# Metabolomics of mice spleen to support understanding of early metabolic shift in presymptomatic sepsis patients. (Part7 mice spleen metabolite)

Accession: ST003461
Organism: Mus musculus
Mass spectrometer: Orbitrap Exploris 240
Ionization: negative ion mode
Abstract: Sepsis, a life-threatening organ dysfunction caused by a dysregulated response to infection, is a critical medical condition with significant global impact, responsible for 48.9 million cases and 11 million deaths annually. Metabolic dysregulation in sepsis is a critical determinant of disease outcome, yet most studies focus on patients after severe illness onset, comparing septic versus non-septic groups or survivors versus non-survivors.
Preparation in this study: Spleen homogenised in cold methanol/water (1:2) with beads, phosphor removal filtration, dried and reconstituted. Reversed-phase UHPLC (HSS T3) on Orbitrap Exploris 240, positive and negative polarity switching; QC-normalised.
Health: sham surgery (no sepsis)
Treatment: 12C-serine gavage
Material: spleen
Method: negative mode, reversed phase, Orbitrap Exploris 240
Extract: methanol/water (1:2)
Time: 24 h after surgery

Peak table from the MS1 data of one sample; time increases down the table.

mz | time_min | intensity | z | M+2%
676.188 | 5.59 | 5.0e5 | 1 | -
501.080 | 5.59 | 4.9e5 | 1 | 37
361.105 | 5.59 | 3.4e5 | - | -
244.130 | 5.59 | 2.6e5 | - | -
388.199 | 5.59 | 2.4e5 | 1 | -
302.136 | 5.59 | 2.3e5 | - | -
542.061 | 5.59 | 2.3e5 | 1 | -
796.264 | 5.59 | 1.7e5 | - | -
466.111 | 5.59 | 1.6e5 | - | -
496.055 | 5.59 | 1.3e5 | - | -
359.193 | 5.59 | 1.2e5 | - | -
388.040 | 5.59 | 1.2e5 | - | -
315.100 | 5.59 | 1.1e5 | - | -
455.933 | 5.59 | 1.1e5 | - | -
377.989 | 5.59 | 9.9e4 | - | -
354.999 | 5.59 | 9.4e4 | - | -
312.951 | 5.59 | 8.6e4 | - | -
322.979 | 5.59 | 7.7e4 | - | -
367.961 | 5.59 | 7.3e4 | - | -
553.292 | 5.60 | 3.2e5 | 2 | -
337.008 | 5.60 | 1.8e5 | - | -
371.977 | 5.60 | 1.7e5 | - | -
298.965 | 5.60 | 1.6e5 | - | -
347.037 | 5.60 | 1.5e5 | - | -
584.121 | 5.60 | 1.4e5 | - | -
373.974 | 5.60 | 1.2e5 | - | -
372.984 | 5.60 | 8.8e4 | - | -
390.039 | 5.60 | 8.5e4 | - | -
374.981 | 5.60 | 7.3e4 | - | -
845.438 | 5.60 | 7.3e4 | - | -
306.999 | 5.60 | 6.0e4 | - | -
544.293 | 5.61 | 1.9e5 | - | -
322.154 | 5.61 | 1.9e5 | - | -
534.297 | 5.61 | 1.7e5 | - | -
415.231 | 5.61 | 6.3e4 | - | -
466.242 | 5.61 | 5.9e4 | - | -
400.170 | 5.62 | 5.3e5 | 1 | -
258.146 | 5.62 | 3.5e5 | 1 | -
452.192 | 5.62 | 1.3e5 | - | -
349.173 | 5.62 | 8.7e4 | - | -
375.065 | 5.62 | 7.8e4 | - | -
479.211 | 5.62 | 6.7e4 | - | -
123.902 | 5.62 | 6.6e4 | - | -
102.949 | 5.63 | 3.6e5 | - | -
346.047 | 5.63 | 3.5e5 | - | -
162.839 | 5.63 | 3.5e5 | - | -
316.151 | 5.63 | 2.5e5 | 1 | -
125.873 | 5.63 | 2.5e5 | - | -
137.899 | 5.63 | 2.0e5 | - | -
217.866 | 5.63 | 1.6e5 | - | -
325.990 | 5.63 | 1.3e5 | - | -
187.861 | 5.63 | 9.8e4 | - | -
301.049 | 5.63 | 9.3e4 | - | -
327.986 | 5.63 | 9.1e4 | - | -
338.015 | 5.63 | 8.2e4 | - | -
291.021 | 5.63 | 7.4e4 | - | -
465.121 | 5.63 | 7.2e4 | - | -
92.920 | 5.63 | 7.1e4 | - | -
205.840 | 5.63 | 5.5e4 | - | -
336.018 | 5.64 | 2.6e5 | - | -
215.869 | 5.64 | 2.4e5 | - | -
766.350 | 5.64 | 1.6e5 | 1 | -
520.299 | 5.64 | 1.6e5 | - | -
288.157 | 5.64 | 1.3e5 | - | -
164.836 | 5.64 | 1.3e5 | - | -
326.830 | 5.64 | 1.1e5 | - | -
197.902 | 5.64 | 9.1e4 | - | -
440.184 | 5.64 | 8.9e4 | - | -
881.377 | 5.64 | 8.6e4 | 1 | -
346.209 | 5.64 | 8.6e4 | - | -
332.183 | 5.64 | 8.3e4 | - | -
402.149 | 5.64 | 6.4e4 | - | -
207.837 | 5.64 | 6.3e4 | - | -
300.041 | 5.64 | 5.5e4 | - | -
381.163 | 5.65 | 4.2e5 | - | -
318.167 | 5.65 | 3.0e5 | - | -
274.141 | 5.65 | 2.9e5 | - | -
442.032 | 5.65 | 1.8e5 | - | -
421.974 | 5.65 | 1.1e5 | - | -
364.173 | 5.65 | 1.1e5 | - | -
691.333 | 5.65 | 7.7e4 | - | -
404.001 | 5.67 | 6.2e4 | - | -
751.908 | 5.67 | 5.7e4 | - | -
317.126 | 5.68 | 2.7e5 | 1 | -
424.058 | 5.68 | 1.7e5 | - | -
609.337 | 5.68 | 1.3e5 | - | -
393.128 | 5.68 | 1.3e5 | - | -
414.029 | 5.68 | 8.7e4 | - | -
379.060 | 5.68 | 7.9e4 | - | -
302.172 | 5.68 | 6.3e4 | - | -
379.175 | 5.68 | 5.6e4 | - | -
488.158 | 5.69 | 3.9e5 | - | -
341.984 | 5.69 | 3.1e5 | 1 | 62
524.135 | 5.69 | 2.9e5 | - | -
497.262 | 5.69 | 2.4e5 | - | -
317.045 | 5.69 | 2.4e5 | - | -
308.005 | 5.69 | 1.6e5 | - | -
307.016 | 5.69 | 1.4e5 | - | -
272.162 | 5.69 | 1.3e5 | - | -
285.107 | 5.69 | 1.3e5 | - | -
292.130 | 5.69 | 1.2e5 | - | -
399.272 | 5.69 | 1.0e5 | - | -
319.044 | 5.69 | 9.8e4 | - | -
380.230 | 5.69 | 9.7e4 | - | -
271.039 | 5.69 | 8.5e4 | - | -
459.209 | 5.69 | 7.8e4 | - | -
218.117 | 5.69 | 7.5e4 | - | -
385.032 | 5.69 | 6.9e4 | - | -
243.116 | 5.69 | 6.2e4 | - | -
399.225 | 5.70 | 1.7e5 | - | -
681.346 | 5.70 | 1.1e5 | 2 | -
436.134 | 5.70 | 8.4e4 | - | -
329.183 | 5.70 | 7.5e4 | - | -
322.141 | 5.70 | 6.5e4 | - | -
590.286 | 5.70 | 6.4e4 | - | -
160.842 | 5.71 | 3.5e5 | - | -
336.859 | 5.71 | 2.8e5 | - | -
348.859 | 5.71 | 1.7e5 | - | -
349.152 | 5.71 | 1.4e5 | - | -
673.317 | 5.71 | 7.5e4 | - | -
338.859 | 5.71 | 6.4e4 | - | -
339.838 | 5.71 | 5.7e4 | - | -
239.903 | 5.72 | 1.8e5 | - | -
136.863 | 5.72 | 9.4e4 | - | -
563.245 | 5.72 | 9.3e4 | - | -
595.183 | 5.72 | 9.1e4 | - | -
352.164 | 5.72 | 8.3e4 | - | -
189.858 | 5.72 | 7.8e4 | - | -
528.268 | 5.72 | 7.8e4 | - | -
379.184 | 5.72 | 6.8e4 | - | -
170.833 | 5.72 | 6.7e4 | - | -
193.877 | 5.72 | 6.4e4 | - | -
608.269 | 5.72 | 5.6e4 | - | -
231.135 | 5.73 | 5.3e5 | 1 | -
430.181 | 5.73 | 4.0e5 | 1 | -
373.209 | 5.73 | 1.5e5 | - | -
441.176 | 5.73 | 1.0e5 | - | -
307.856 | 5.73 | 1.0e5 | - | -
346.162 | 5.73 | 9.2e4 | - | -
320.023 | 5.73 | 7.7e4 | - | -
519.192 | 5.73 | 7.4e4 | - | -
330.052 | 5.73 | 7.4e4 | - | -
258.916 | 5.73 | 7.2e4 | - | -
330.167 | 5.73 | 7.1e4 | - | -
221.842 | 5.73 | 6.7e4 | - | -
207.837 | 5.73 | 6.2e4 | - | -
511.793 | 5.73 | 5.6e4 | - | -
345.128 | 5.73 | 5.5e4 | - | -
344.183 | 5.74 | 3.3e5 | 1 | -
358.123 | 5.74 | 2.8e5 | - | -
389.053 | 5.74 | 2.6e5 | - | -
207.931 | 5.74 | 2.1e5 | - | -
379.024 | 5.74 | 1.8e5 | - | -
368.995 | 5.74 | 1.2e5 | - | -
138.907 | 5.74 | 1.1e5 | - | -
344.055 | 5.74 | 1.0e5 | - | -
896.998 | 5.74 | 8.4e4 | 2 | -
452.177 | 5.74 | 7.6e4 | - | -
370.992 | 5.74 | 7.6e4 | - | -
375.171 | 5.74 | 6.3e4 | - | -
374.160 | 5.74 | 5.9e4 | - | -
881.513 | 5.75 | 5.2e5 | 2 | -
904.516 | 5.75 | 3.5e5 | 2 | -
180.900 | 5.75 | 2.5e5 | - | -
170.871 | 5.75 | 2.0e5 | - | -
128.878 | 5.75 | 1.6e5 | - | -
127.870 | 5.75 | 1.5e5 | - | -
211.918 | 5.75 | 1.3e5 | - | -
256.955 | 5.75 | 1.1e5 | - | -
371.266 | 5.75 | 9.7e4 | - | -
219.845 | 5.75 | 8.8e4 | - | -
257.914 | 5.75 | 8.0e4 | - | -
238.858 | 5.75 | 6.7e4 | - | -
163.929 | 5.75 | 6.2e4 | - | -
231.871 | 5.75 | 6.1e4 | - | -
308.864 | 5.75 | 5.6e4 | - | -
136.910 | 5.77 | 3.1e5 | - | -
580.285 | 5.77 | 2.7e5 | 1 | -
126.881 | 5.77 | 2.3e5 | - | -
229.874 | 5.77 | 1.8e5 | - | -
155.874 | 5.77 | 1.7e5 | - | -
387.102 | 5.77 | 1.4e5 | - | -
172.868 | 5.77 | 1.3e5 | - | -
182.897 | 5.77 | 8.3e4 | - | -
248.887 | 5.77 | 7.4e4 | - | -
414.029 | 5.77 | 7.3e4 | - | -
134.988 | 5.77 | 7.1e4 | - | -
153.900 | 5.77 | 6.9e4 | - | -
361.117 | 5.77 | 6.2e4 | - | -
149.887 | 5.77 | 6.1e4 | - | -
279.135 | 5.78 | 5.4e5 | 1 | -
273.109 | 5.78 | 4.7e5 | 1 | -
373.123 | 5.78 | 1.2e5 | - | -
424.058 | 5.78 | 1.2e5 | - | -
227.104 | 5.78 | 9.7e4 | - | -
357.214 | 5.78 | 8.2e4 | - | -
369.031 | 5.78 | 7.8e4 | - | -
309.109 | 5.78 | 7.0e4 | - | -
393.128 | 5.78 | 6.6e4 | - | -
377.044 | 5.78 | 6.6e4 | - | -
349.026 | 5.78 | 5.7e4 | - | -
422.042 | 5.78 | 5.6e4 | - | -
358.198 | 5.79 | 2.7e5 | 1 | -
403.068 | 5.79 | 1.8e5 | - | -
290.115 | 5.79 | 1.8e5 | - | -
372.139 | 5.79 | 1.5e5 | - | -
410.205 | 5.79 | 7.9e4 | - | -
326.133 | 5.79 | 6.3e4 | - | -
383.011 | 5.79 | 6.3e4 | - | -
288.157 | 5.79 | 5.5e4 | - | -
507.131 | 5.80 | 5.4e5 | - | -
454.220 | 5.80 | 4.8e5 | 1 | -
543.108 | 5.80 | 3.4e5 | - | -
437.214 | 5.80 | 3.1e5 | - | -
583.150 | 5.80 | 2.0e5 | - | -
306.992 | 5.80 | 1.9e5 | - | -
271.015 | 5.80 | 1.9e5 | - | -
88.040 | 5.80 | 1.9e5 | - | -
308.000 | 5.80 | 1.5e5 | - | -
358.071 | 5.80 | 1.2e5 | - | -
337.034 | 5.80 | 1.2e5 | - | -
393.039 | 5.80 | 1.0e5 | - | -
281.099 | 5.80 | 9.8e4 | - | -
343.976 | 5.80 | 8.2e4 | - | -
317.020 | 5.80 | 6.8e4 | - | -
272.023 | 5.80 | 6.4e4 | - | -
342.968 | 5.80 | 6.0e4 | - | -
254.080 | 5.80 | 6.0e4 | - | -
308.989 | 5.80 | 5.9e4 | - | -
331.162 | 5.80 | 5.6e4 | - | -
471.225 | 5.81 | 5.0e5 | - | -
570.142 | 5.81 | 4.6e5 | - | -
335.034 | 5.81 | 2.8e5 | - | -
334.026 | 5.81 | 2.3e5 | - | -
377.183 | 5.81 | 2.2e5 | - | -
325.005 | 5.81 | 2.1e5 | - | -
331.141 | 5.81 | 1.6e5 | - | -
303.096 | 5.81 | 1.4e5 | - | -
350.172 | 5.81 | 1.4e5 | - | -
524.136 | 5.81 | 1.3e5 | - | -
378.036 | 5.81 | 1.3e5 | - | -
351.078 | 5.81 | 1.2e5 | - | -
376.037 | 5.81 | 1.1e5 | - | -
349.102 | 5.81 | 1.0e5 | - | -
368.007 | 5.81 | 9.6e4 | - | -
480.964 | 5.81 | 9.1e4 | - | -
448.019 | 5.81 | 8.3e4 | - | -
363.968 | 5.81 | 7.7e4 | - | -
403.021 | 5.81 | 7.7e4 | - | -
382.980 | 5.81 | 7.5e4 | - | -
327.002 | 5.81 | 7.0e4 | - | -
236.106 | 5.81 | 6.4e4 | - | -
393.009 | 5.81 | 6.2e4 | - | -
364.037 | 5.81 | 5.7e4 | - | -
925.029 | 5.82 | 2.2e5 | 2 | -
382.101 | 5.82 | 1.5e5 | - | -
392.035 | 5.82 | 1.3e5 | - | -
385.010 | 5.82 | 1.3e5 | - | -
323.998 | 5.82 | 1.1e5 | - | -
386.204 | 5.82 | 1.0e5 | - | -
316.151 | 5.82 | 9.3e4 | - | -
382.006 | 5.82 | 8.6e4 | - | -
361.105 | 5.82 | 5.8e4 | - | -
332.031 | 5.83 | 4.5e5 | - | -
322.002 | 5.83 | 2.4e5 | - | -
286.177 | 5.83 | 2.4e5 | - | -
402.178 | 5.83 | 1.9e5 | - | -
398.183 | 5.83 | 1.4e5 | 1 | -
287.034 | 5.83 | 1.0e5 | - | -
400.170 | 5.83 | 7.5e4 | - | -
366.015 | 5.84 | 4.4e5 | - | -
355.987 | 5.84 | 2.5e5 | - | -
526.130 | 5.84 | 1.5e5 | - | -
345.958 | 5.84 | 1.4e5 | - | -
917.032 | 5.84 | 1.1e5 | - | -
536.158 | 5.84 | 1.0e5 | - | -
398.155 | 5.84 | 6.6e4 | - | -
940.536 | 5.84 | 6.0e4 | - | -
512.113 | 5.85 | 5.0e5 | 1 | 24
522.141 | 5.85 | 3.6e5 | 1 | -
227.104 | 5.85 | 3.6e5 | - | -
478.129 | 5.85 | 3.5e5 | - | -
859.417 | 5.85 | 2.8e5 | - | -
488.158 | 5.85 | 2.3e5 | - | -
593.330 | 5.85 | 2.0e5 | 2 | -
476.136 | 5.85 | 1.4e5 | - | -
816.412 | 5.85 | 1.0e5 | 2 | -
575.182 | 5.85 | 9.6e4 | - | -
321.018 | 5.85 | 7.9e4 | - | -
112.988 | 5.85 | 7.8e4 | - | -
585.211 | 5.85 | 7.6e4 | - | -
157.135 | 5.86 | 5.2e5 | - | -
202.122 | 5.86 | 4.9e5 | - | -
327.986 | 5.86 | 4.0e5 | - | -
269.112 | 5.86 | 3.8e5 | 1 | -
326.997 | 5.86 | 3.8e5 | 1 | 59
486.294 | 5.86 | 3.1e5 | 1 | -
342.052 | 5.86 | 2.9e5 | 1 | 52
130.087 | 5.86 | 2.8e5 | - | -
490.149 | 5.86 | 2.6e5 | - | -
318.149 | 5.86 | 2.1e5 | - | -
500.178 | 5.86 | 1.9e5 | - | -
459.176 | 5.86 | 1.9e5 | - | -
317.094 | 5.86 | 1.7e5 | - | -
227.121 | 5.86 | 1.1e5 | - | -
741.337 | 5.86 | 1.1e5 | 1 | -
337.100 | 5.86 | 1.0e5 | - | -
245.131 | 5.86 | 9.8e4 | - | -
570.161 | 5.86 | 9.2e4 | - | -
342.167 | 5.86 | 8.5e4 | - | -
371.230 | 5.86 | 8.1e4 | - | -
237.101 | 5.86 | 8.1e4 | - | -
203.087 | 5.86 | 7.9e4 | - | -
331.082 | 5.86 | 7.5e4 | - | -
329.984 | 5.86 | 7.1e4 | - | -
286.102 | 5.86 | 7.0e4 | - | -
359.024 | 5.86 | 6.7e4 | - | -
443.214 | 5.86 | 5.9e4 | - | -
688.310 | 5.87 | 4.0e5 | - | -
233.096 | 5.87 | 3.5e5 | - | -
300.042 | 5.87 | 2.9e5 | - | -
369.037 | 5.87 | 1.9e5 | - | -
446.980 | 5.87 | 1.7e5 | - | -
290.013 | 5.87 | 1.7e5 | - | -
315.117 | 5.87 | 1.6e5 | - | -
305.081 | 5.87 | 1.2e5 | - | -
458.980 | 5.87 | 7.6e4 | - | -
414.034 | 5.87 | 7.4e4 | - | -
350.003 | 5.87 | 6.5e4 | - | -
305.045 | 5.87 | 5.8e4 | - | -
463.278 | 5.89 | 5.2e5 | - | -
559.347 | 5.89 | 2.6e5 | - | -
176.039 | 5.89 | 9.0e4 | - | -
320.023 | 5.90 | 5.4e5 | - | -
345.128 | 5.90 | 4.0e5 | - | -
420.210 | 5.90 | 3.2e5 | - | -
357.214 | 5.90 | 2.1e5 | - | -
356.000 | 5.90 | 2.1e5 | - | -
516.189 | 5.90 | 1.9e5 | - | -
403.220 | 5.90 | 1.6e5 | - | -
322.020 | 5.90 | 1.5e5 | - | -
846.376 | 5.90 | 1.3e5 | - | -
331.060 | 5.90 | 1.2e5 | - | -
357.997 | 5.90 | 1.2e5 | - | -
321.031 | 5.90 | 1.1e5 | - | -
338.149 | 5.90 | 1.0e5 | - | -
357.007 | 5.90 | 8.6e4 | - | -
299.123 | 5.90 | 7.1e4 | - | -
359.006 | 5.90 | 5.6e4 | - | -
279.084 | 5.91 | 4.2e5 | 1 | 9
391.199 | 5.91 | 9.7e4 | - | -
143.935 | 5.91 | 6.4e4 | - | -
135.902 | 5.92 | 5.2e5 | - | -
215.868 | 5.92 | 2.5e5 | - | -
136.910 | 5.92 | 2.5e5 | - | -
126.881 | 5.92 | 2.2e5 | - | -
207.931 | 5.92 | 1.9e5 | - | -
217.866 | 5.92 | 1.7e5 | - | -
229.874 | 5.92 | 1.7e5 | - | -
137.899 | 5.92 | 1.7e5 | - | -
239.903 | 5.92 | 1.7e5 | - | -
211.918 | 5.92 | 1.5e5 | - | -
127.870 | 5.92 | 1.4e5 | - | -
352.164 | 5.92 | 1.4e5 | - | -
430.181 | 5.92 | 1.4e5 | - | -
424.007 | 5.92 | 1.2e5 | - | -
167.928 | 5.92 | 9.8e4 | - | -
197.902 | 5.92 | 9.3e4 | - | -
138.907 | 5.92 | 8.8e4 | - | -
413.978 | 5.92 | 8.7e4 | - | -
185.845 | 5.92 | 8.6e4 | - | -
207.837 | 5.92 | 6.8e4 | - | -
748.393 | 5.92 | 6.7e4 | 2 | -
92.920 | 5.92 | 6.3e4 | - | -
123.902 | 5.92 | 5.5e4 | - | -
180.900 | 5.93 | 2.3e5 | - | -
125.873 | 5.93 | 2.3e5 | - | -
170.871 | 5.93 | 1.7e5 | - | -
128.878 | 5.93 | 1.3e5 | - | -
172.868 | 5.93 | 1.2e5 | - | -
164.836 | 5.93 | 1.2e5 | - | -
183.848 | 5.93 | 1.1e5 | - | -
326.830 | 5.93 | 1.0e5 | - | -
187.861 | 5.93 | 9.8e4 | - | -
219.845 | 5.93 | 9.3e4 | - | -
248.887 | 5.93 | 7.5e4 | - | -
205.840 | 5.93 | 6.7e4 | - | -
197.890 | 5.93 | 6.6e4 | - | -
193.877 | 5.93 | 6.5e4 | - | -
221.843 | 5.93 | 6.3e4 | - | -
231.871 | 5.93 | 5.7e4 | - | -
284.125 | 5.94 | 4.0e5 | 1 | -
343.130 | 5.94 | 2.4e5 | - | -
456.030 | 5.94 | 6.2e4 | - | -
457.123 | 5.94 | 6.1e4 | - | -
558.236 | 5.95 | 3.3e5 | - | -
311.107 | 5.95 | 3.1e5 | 1 | -
354.021 | 5.95 | 3.1e5 | - | -
276.102 | 5.95 | 3.0e5 | - | -
355.028 | 5.95 | 2.1e5 | - | -
